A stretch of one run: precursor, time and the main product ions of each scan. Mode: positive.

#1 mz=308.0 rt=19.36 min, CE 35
175.1: 8
180.0: 4
202.0: 28
208.1: 7
209.1: 10
223.0: 2
238.0: 3
244.1: 91
245.1: 13
265.9: 54
280.0: 100

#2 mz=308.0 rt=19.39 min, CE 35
175.0: 9
180.1: 3
202.0: 27
208.1: 7
209.2: 9
215.9: 3
223.1: 2
238.0: 3
244.1: 85
245.1: 13
265.9: 52
280.0: 100

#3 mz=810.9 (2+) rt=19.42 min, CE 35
308.2: 2
439.2: 2
456.3: 2
665.9: 10
666.5: 6
671.1: 2
679.8: 30
680.5: 30
722.6: 16
727.7: 4
736.6: 100
737.4: 8
787.9: 13
788.5: 11
793.3: 8
794.0: 3
801.7: 5
994.4: 4
1065.5: 9
1066.5: 4
1164.5: 20
1165.5: 11
1221.6: 7
1222.6: 4

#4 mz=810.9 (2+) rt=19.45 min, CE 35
308.3: 5
421.2: 3
439.2: 3
456.3: 4
538.3: 3
626.3: 3
666.1: 27
680.0: 94
680.9: 12
722.6: 28
727.7: 12
728.5: 3
736.3: 100
737.0: 95
788.1: 33
789.0: 4
792.8: 6
793.5: 14
801.7: 7
994.5: 9
995.4: 3
1065.5: 13
1066.5: 8
1164.6: 32
1165.6: 17
1166.6: 5
1221.6: 15
1222.6: 7

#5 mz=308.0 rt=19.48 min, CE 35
175.0: 9
180.1: 3
202.0: 28
208.1: 7
209.1: 9
237.9: 3
244.1: 89
245.1: 12
265.9: 56
280.1: 100

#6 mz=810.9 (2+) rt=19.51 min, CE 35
308.3: 4
439.1: 3
456.3: 3
538.3: 3
665.8: 13
666.5: 11
671.2: 3
679.8: 47
680.5: 42
722.4: 12
723.1: 15
727.7: 5
736.3: 100
737.0: 80
787.9: 16
788.5: 16
792.8: 3
793.6: 12
801.6: 4
994.4: 7
995.5: 4
1065.5: 12
1066.5: 6
1164.5: 29
1165.6: 15
1166.7: 3
1221.6: 12
1222.6: 9

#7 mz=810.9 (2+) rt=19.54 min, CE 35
308.2: 2
456.2: 2
666.1: 13
679.8: 32
680.5: 27
722.4: 8
723.1: 8
727.7: 5
728.5: 2
736.6: 100
737.5: 8
788.1: 20
789.0: 2
793.2: 7
794.0: 3
801.7: 5
994.4: 4
995.5: 2
1065.4: 7
1066.5: 4
1164.5: 19
1165.6: 9
1166.6: 3
1221.6: 7
1222.6: 5

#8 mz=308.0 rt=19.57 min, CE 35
174.9: 8
180.1: 3
202.1: 27
208.2: 7
209.1: 8
223.0: 2
238.0: 3
244.1: 89
245.2: 11
265.9: 51
280.0: 100

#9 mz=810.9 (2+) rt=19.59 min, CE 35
308.2: 6
439.2: 4
456.2: 4
538.3: 3
555.4: 3
666.2: 32
679.8: 51
680.5: 48
722.4: 13
723.1: 13
727.6: 11
728.6: 3
736.4: 100
737.0: 84
788.1: 30
788.9: 4
793.2: 13
794.1: 6
801.7: 7
994.5: 9
995.5: 3
1065.5: 12
1066.5: 9
1164.5: 33
1165.6: 20
1166.6: 3
1221.6: 12
1222.6: 8

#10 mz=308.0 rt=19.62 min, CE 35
175.1: 8
180.0: 4
202.0: 30
208.1: 7
209.1: 11
216.1: 2
223.0: 2
238.0: 3
244.1: 91
245.0: 14
265.9: 55
280.0: 100

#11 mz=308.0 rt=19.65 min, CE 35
175.0: 8
180.1: 3
202.0: 30
208.1: 8
209.2: 8
216.1: 2
223.0: 2
238.0: 3
244.0: 87
245.1: 12
265.9: 52
280.0: 100

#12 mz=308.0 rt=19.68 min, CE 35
175.1: 10
180.1: 3
202.0: 29
208.1: 8
209.2: 9
216.0: 2
223.0: 2
238.0: 3
244.0: 88
245.1: 12
266.0: 56
280.0: 100

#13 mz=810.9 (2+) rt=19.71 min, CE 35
308.2: 5
439.3: 3
456.3: 2
538.4: 3
626.3: 2
666.1: 26
680.1: 86
681.0: 6
722.4: 15
723.1: 8
727.8: 8
736.4: 100
737.0: 71
780.3: 3
788.2: 29
789.0: 3
792.9: 4
793.5: 10
801.7: 5
994.4: 7
995.5: 3
1065.5: 12
1066.5: 7
1164.5: 28
1165.5: 15
1166.6: 2
1221.6: 12
1222.6: 6

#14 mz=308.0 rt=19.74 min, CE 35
175.0: 9
180.1: 3
202.1: 28
208.1: 7
209.1: 10
216.1: 2
223.0: 2
238.0: 3
244.1: 91
245.1: 13
265.9: 53
280.0: 100

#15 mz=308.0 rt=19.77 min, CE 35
175.0: 8
180.1: 3
202.0: 28
208.1: 7
209.2: 10
216.1: 2
223.0: 2
238.0: 3
244.1: 96
245.1: 13
265.9: 54
280.0: 100

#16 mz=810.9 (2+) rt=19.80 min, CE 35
308.2: 3
456.2: 2
665.8: 8
666.5: 6
680.1: 51
681.0: 4
722.4: 7
723.0: 8
727.7: 5
736.6: 100
737.4: 9
787.9: 9
788.5: 9
793.2: 7
794.0: 4
801.8: 3
994.4: 5
995.4: 2
1065.5: 8
1066.5: 4
1164.5: 17
1165.5: 10
1221.6: 8
1222.6: 4

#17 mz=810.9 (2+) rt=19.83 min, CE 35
308.3: 3
666.0: 15
679.9: 33
680.5: 22
722.6: 15
727.7: 4
736.6: 100
737.5: 8
788.1: 17
789.0: 2
793.1: 8
801.7: 4
994.5: 5
1065.5: 8
1066.5: 3
1164.5: 17
1165.6: 10
1221.5: 8
1222.6: 4

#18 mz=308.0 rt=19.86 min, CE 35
175.0: 9
180.1: 3
202.0: 28
208.1: 8
209.2: 8
216.1: 2
238.0: 2
244.0: 90
245.2: 12
265.9: 56
280.0: 100

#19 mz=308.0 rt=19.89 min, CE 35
175.0: 9
180.2: 3
202.0: 29
208.2: 8
209.2: 9
216.1: 3
238.0: 3
244.0: 85
245.1: 12
265.9: 52
280.0: 100

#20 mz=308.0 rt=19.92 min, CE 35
175.0: 9
180.1: 3
202.0: 28
208.1: 7
209.1: 8
216.1: 2
237.9: 3
244.0: 88
245.1: 12
266.0: 55
280.0: 100

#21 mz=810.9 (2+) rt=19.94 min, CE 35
456.2: 2
666.1: 13
680.1: 51
681.0: 4
722.6: 14
727.7: 5
736.6: 100
737.4: 7
788.1: 18
793.2: 7
794.0: 4
801.6: 3
994.4: 5
1065.4: 8
1066.5: 3
1164.5: 17
1165.6: 9
1221.6: 8
1222.6: 4

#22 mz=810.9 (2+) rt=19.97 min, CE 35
666.1: 15
671.2: 2
679.8: 30
680.5: 23
722.4: 8
723.0: 6
727.7: 6
736.6: 100
737.5: 7
787.9: 10
788.5: 8
793.2: 7
794.0: 3
801.7: 4
994.4: 4
1065.5: 7
1066.5: 4
1164.5: 16
1165.6: 8
1221.6: 7
1222.6: 4

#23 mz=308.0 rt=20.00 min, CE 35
175.0: 8
180.1: 4
202.0: 29
208.1: 7
209.1: 10
223.0: 2
238.0: 3
244.1: 87
245.1: 11
265.9: 50
280.0: 100

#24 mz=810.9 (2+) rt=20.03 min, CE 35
308.3: 3
665.8: 8
666.5: 8
679.8: 28
680.5: 28
722.7: 14
727.7: 5
736.6: 100
737.5: 9
788.1: 17
788.9: 3
793.2: 9
794.2: 3
801.4: 2
994.4: 5
1065.5: 7
1066.5: 4
1164.5: 18
1165.6: 10
1166.6: 2
1221.5: 7
1222.6: 4

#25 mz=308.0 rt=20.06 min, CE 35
175.1: 9
180.0: 3
202.0: 28
208.1: 8
209.1: 9
216.0: 2
223.0: 2
238.0: 3
244.1: 90
245.0: 14
266.0: 54
280.0: 100

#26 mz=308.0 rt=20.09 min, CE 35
175.1: 8
180.1: 3
202.0: 27
208.1: 7
209.1: 9
216.1: 2
223.0: 2
238.1: 4
244.1: 87
245.1: 12
266.0: 54
280.0: 100

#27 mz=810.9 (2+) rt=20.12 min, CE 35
308.2: 4
439.3: 3
456.3: 3
538.3: 2
665.9: 13
666.5: 10
680.1: 89
681.0: 7
722.4: 14
723.0: 13
727.7: 8
728.5: 4
736.4: 100
737.0: 72
787.9: 16
788.5: 15
793.2: 11
794.0: 5
801.6: 8
994.4: 8
995.4: 4
1065.5: 11
1066.5: 6
1164.5: 26
1165.6: 15
1166.6: 4
1221.6: 10
1222.6: 7

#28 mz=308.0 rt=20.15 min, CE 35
175.0: 8
180.1: 3
202.0: 28
208.1: 7
209.1: 9
237.9: 3
244.1: 88
245.1: 12
266.0: 53
280.0: 100

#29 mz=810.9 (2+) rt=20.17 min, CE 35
666.2: 18
679.8: 32
680.4: 24
722.7: 13
728.0: 4
736.6: 100
737.4: 8
788.1: 17
789.0: 2
793.2: 7
794.0: 4
801.7: 3
994.5: 3
995.5: 2
1065.5: 7
1066.6: 4
1164.5: 17
1165.6: 9
1221.5: 7
1222.6: 3

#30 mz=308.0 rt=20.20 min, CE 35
174.9: 9
180.1: 4
202.0: 31
208.1: 8
209.1: 10
216.1: 2
223.0: 3
238.0: 4
244.0: 91
245.1: 13
265.9: 56
280.0: 100

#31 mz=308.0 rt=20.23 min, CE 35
175.1: 8
180.1: 4
202.0: 28
208.1: 8
209.2: 9
216.0: 3
222.9: 2
238.0: 4
244.1: 97
245.1: 13
265.9: 53
280.0: 100

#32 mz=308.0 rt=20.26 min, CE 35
175.1: 8
180.1: 3
202.0: 29
208.1: 7
209.2: 9
216.1: 2
223.0: 2
238.1: 3
244.0: 87
245.1: 10
266.0: 53
280.0: 100

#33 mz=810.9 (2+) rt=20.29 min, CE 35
308.2: 2
666.1: 14
671.2: 2
680.1: 50
681.0: 4
722.6: 14
727.7: 5
736.6: 100
737.4: 9
787.9: 10
788.5: 10
793.2: 6
794.1: 3
801.5: 2
802.2: 2
994.4: 3
1065.5: 6
1066.4: 4
1164.5: 17
1165.5: 10
1166.6: 3
1221.5: 6
1222.6: 4

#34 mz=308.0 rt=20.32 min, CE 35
175.0: 9
180.1: 4
202.0: 29
208.1: 9
209.2: 9
216.2: 2
223.0: 2
238.1: 3
244.0: 92
245.1: 12
265.9: 55
280.0: 100

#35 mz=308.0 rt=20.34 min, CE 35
175.0: 9
180.1: 3
202.0: 28
208.1: 7
209.2: 9
216.1: 2
223.0: 2
238.0: 3
244.1: 86
245.1: 13
265.9: 56
280.0: 100

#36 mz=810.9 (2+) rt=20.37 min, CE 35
308.2: 3
666.1: 15
679.8: 30
680.5: 26
722.7: 13
727.7: 6
736.6: 100
737.5: 8
780.2: 2
787.9: 13
788.6: 9
792.8: 3
793.6: 8
801.7: 5
994.4: 4
1065.5: 8
1066.5: 4
1164.6: 16
1165.5: 11
1221.6: 7
1222.6: 5

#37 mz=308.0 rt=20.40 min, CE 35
175.0: 9
180.2: 4
202.0: 30
208.1: 7
209.2: 9
216.1: 2
223.1: 2
238.0: 2
244.0: 89
245.1: 11
266.0: 52
280.0: 100

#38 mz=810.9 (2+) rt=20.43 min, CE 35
308.2: 4
456.3: 2
538.2: 3
666.1: 22
666.9: 3
671.6: 3
679.8: 46
680.5: 47
722.6: 22
723.4: 4
727.4: 3
728.1: 7
736.4: 100
737.0: 70
788.1: 27
788.9: 4
793.3: 13
794.1: 4
801.8: 4
994.5: 6
995.5: 3
1065.5: 12
1066.5: 6
1164.5: 27
1165.6: 16
1166.5: 2
1221.6: 12
1222.6: 7

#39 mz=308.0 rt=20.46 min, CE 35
175.1: 8
180.1: 3
202.0: 28
208.1: 8
209.1: 8
216.1: 2
222.9: 2
238.0: 3
244.1: 90
245.1: 12
265.9: 53
280.0: 100

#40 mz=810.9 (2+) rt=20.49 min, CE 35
308.2: 2
666.1: 15
680.0: 48
681.0: 5
722.6: 13
727.7: 3
736.6: 100
788.1: 16
789.0: 2
793.3: 8
794.1: 2
801.7: 4
994.5: 4
1065.5: 8
1066.5: 3
1164.5: 16
1165.6: 8
1166.5: 2
1221.6: 7
1222.6: 3

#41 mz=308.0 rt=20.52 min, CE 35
175.0: 8
180.1: 3
202.1: 30
208.1: 7
209.1: 9
223.0: 3
238.1: 3
244.0: 89
245.1: 14
266.0: 53
280.0: 100

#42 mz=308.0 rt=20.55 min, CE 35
175.0: 8
180.2: 4
202.0: 31
208.1: 7
209.2: 9
216.1: 2
223.0: 2
238.0: 3
244.1: 91
245.1: 13
266.0: 55
280.0: 100

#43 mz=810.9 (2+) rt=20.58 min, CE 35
308.3: 2
665.9: 10
666.5: 7
680.1: 54
681.0: 4
722.6: 14
727.7: 6
736.6: 100
737.4: 7
787.9: 10
788.6: 9
792.8: 2
793.6: 8
801.7: 3
994.5: 4
1065.5: 9
1066.5: 4
1164.5: 17
1165.5: 10
1221.6: 7
1222.6: 4

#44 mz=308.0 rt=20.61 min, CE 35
175.0: 9
180.1: 4
202.0: 28
208.1: 8
209.1: 9
216.1: 2
238.0: 3
244.1: 95
245.1: 15
265.9: 56
280.0: 100

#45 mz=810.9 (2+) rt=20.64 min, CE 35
308.2: 3
421.3: 2
456.2: 4
538.2: 2
665.9: 15
666.6: 12
671.5: 3
680.0: 87
680.9: 8
722.7: 27
727.7: 9
728.4: 4
736.4: 100
737.0: 81
788.1: 27
789.0: 2
793.2: 14
794.0: 7
801.7: 6
994.4: 5
995.5: 3
1065.5: 13
1066.6: 7
1164.5: 32
1165.6: 15
1166.5: 3
1221.6: 12
1222.5: 6

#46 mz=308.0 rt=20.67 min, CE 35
175.0: 9
180.0: 3
202.0: 29
208.1: 7
209.1: 8
216.0: 2
223.0: 3
238.0: 3
244.0: 88
245.1: 12
266.0: 55
280.0: 100

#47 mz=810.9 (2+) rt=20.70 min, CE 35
308.1: 3
456.2: 2
538.3: 2
666.1: 14
679.9: 35
680.5: 24
722.6: 14
723.4: 3
727.3: 2
728.1: 4
736.6: 100
737.4: 9
787.9: 10
788.6: 11
793.1: 7
794.0: 3
801.7: 4
994.4: 4
1065.5: 8
1066.5: 4
1164.5: 17
1165.6: 11
1166.7: 2
1221.6: 7
1222.6: 4

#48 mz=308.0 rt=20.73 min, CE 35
175.1: 7
180.1: 3
202.0: 28
208.1: 7
209.2: 9
216.1: 2
222.9: 3
238.0: 3
244.0: 88
245.0: 12
265.9: 52
280.0: 100

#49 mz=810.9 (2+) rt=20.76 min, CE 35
308.2: 4
538.3: 2
666.0: 22
666.8: 3
671.2: 2
680.1: 79
681.0: 8
722.6: 19
727.5: 4
728.1: 6
736.4: 100
737.0: 69
780.4: 2
788.1: 31
789.1: 3
793.2: 12
794.0: 5
801.6: 5
994.5: 6
995.6: 3
1065.4: 11
1066.5: 6
1164.5: 27
1165.5: 15
1166.4: 2
1221.5: 12
1222.6: 7
1358.7: 2

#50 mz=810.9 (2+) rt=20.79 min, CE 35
308.2: 3
456.2: 2
665.9: 10
666.6: 7
680.1: 53
681.0: 5
722.6: 13
728.1: 4
736.6: 100
737.5: 6
788.1: 19
789.0: 2
793.3: 8
794.2: 3
801.7: 5
994.4: 4
1065.5: 8
1066.5: 5
1164.5: 17
1165.5: 10
1166.5: 2
1221.6: 6
1222.6: 5

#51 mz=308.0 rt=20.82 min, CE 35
175.0: 9
180.1: 3
202.0: 28
208.1: 8
209.2: 10
216.0: 2
223.0: 2
238.0: 3
244.1: 89
245.1: 13
266.0: 54
280.0: 100

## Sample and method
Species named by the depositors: Jatropha curcas
Mass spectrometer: LTQ-FT (Thermo Fisher Scientific)
Sample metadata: organism: Jatropha curcas; tissue: leaf; isolate: KDRI2022_MSR1_SSP003
Title: Jatropha curcas leaf metabolite analysis
Repository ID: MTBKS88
